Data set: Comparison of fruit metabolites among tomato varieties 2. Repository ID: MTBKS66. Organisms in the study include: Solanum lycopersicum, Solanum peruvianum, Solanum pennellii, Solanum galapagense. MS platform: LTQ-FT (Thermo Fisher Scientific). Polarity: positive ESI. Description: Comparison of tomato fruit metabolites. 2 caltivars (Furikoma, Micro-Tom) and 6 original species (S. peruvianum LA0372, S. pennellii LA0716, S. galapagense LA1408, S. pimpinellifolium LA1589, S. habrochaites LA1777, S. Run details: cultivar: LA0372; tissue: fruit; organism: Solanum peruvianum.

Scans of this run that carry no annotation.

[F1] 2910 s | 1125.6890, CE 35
peaks = [(995.4258, 4), (996.5680, 6), (1039.7505, 3), (1063.7062, 3), (1065.8414, 5), (1066.6295, 51), (1067.6030, 100), (1068.5376, 2), (1097.7695, 4), (1106.6123, 11), (1107.6348, 27)]

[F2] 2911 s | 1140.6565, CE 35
peaks = [(1011.5629, 4), (1054.6392, 4), (1081.7144, 59), (1082.6293, 100), (1083.7407, 2), (1112.6267, 3), (1121.6560, 20), (1122.5464, 39)]

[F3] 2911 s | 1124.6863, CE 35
peaks = [(995.7102, 6), (1038.6202, 5), (1065.7886, 13), (1066.6157, 100), (1067.6042, 3), (1096.5239, 5), (1106.6064, 30)]

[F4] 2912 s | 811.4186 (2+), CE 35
peaks = [(308.3265, 2), (666.2136, 15), (666.9016, 5), (680.2273, 52), (680.9734, 15), (722.8708, 15), (723.5113, 4), (728.0989, 8), (736.7579, 100), (737.4968, 35), (788.3226, 15), (789.0107, 11), (793.3088, 4), (794.0701, 9), (802.1525, 5), (995.4777, 4), (1065.4338, 5), (1066.4565, 8), (1067.5437, 3), (1164.4609, 7), (1165.4788, 19), (1166.4138, 5), (1221.5853, 2), (1222.5519, 7), (1223.5449, 2)]

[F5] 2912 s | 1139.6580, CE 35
peaks = [(1010.4984, 3), (1053.5552, 4), (1081.5269, 100), (1082.6143, 3), (1111.6853, 3), (1121.5374, 39)]

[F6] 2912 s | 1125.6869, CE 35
peaks = [(995.6248, 6), (996.6183, 7), (1038.5952, 3), (1039.6680, 4), (1066.5813, 99), (1067.5712, 100), (1096.6348, 3), (1097.6042, 3), (1106.6511, 20), (1107.5876, 26)]

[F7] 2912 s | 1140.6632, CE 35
peaks = [(1010.5555, 3), (1011.5762, 4), (1054.6432, 3), (1081.6163, 57), (1082.6022, 100), (1083.6517, 3), (1112.5959, 3), (1121.6458, 20), (1122.6083, 45)]

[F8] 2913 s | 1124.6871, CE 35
peaks = [(995.5468, 7), (1038.5959, 3), (1062.6157, 2), (1065.7324, 15), (1066.5995, 100), (1067.5618, 5), (1096.6639, 5), (1105.8453, 2), (1106.6339, 26)]

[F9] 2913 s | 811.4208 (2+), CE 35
peaks = [(308.1814, 2), (666.4069, 10), (680.4108, 47), (681.5721, 2), (723.0049, 14), (728.1915, 3), (736.9437, 100), (737.9412, 4), (788.4279, 12), (789.1575, 6), (793.3671, 5), (794.0034, 8), (802.2504, 3), (994.3642, 2), (995.4739, 3), (1065.4674, 4), (1066.5145, 5), (1164.6296, 8), (1165.5331, 10), (1166.5240, 4), (1221.6425, 3), (1222.6172, 6)]

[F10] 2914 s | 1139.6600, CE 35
peaks = [(1010.6158, 4), (1081.5291, 100), (1082.5127, 3), (1111.6033, 3), (1121.5513, 41)]

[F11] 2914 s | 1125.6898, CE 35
peaks = [(995.5691, 6), (996.5425, 7), (1038.6282, 2), (1039.6697, 4), (1065.8447, 8), (1066.6344, 65), (1067.5902, 100), (1096.5842, 2), (1097.6428, 3), (1106.6433, 15), (1107.6294, 26)]

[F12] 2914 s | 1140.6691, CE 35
peaks = [(1010.5352, 3), (1011.5398, 4), (1054.5913, 3), (1081.5867, 64), (1082.5472, 100), (1112.5372, 2), (1121.6193, 24), (1122.5608, 40)]
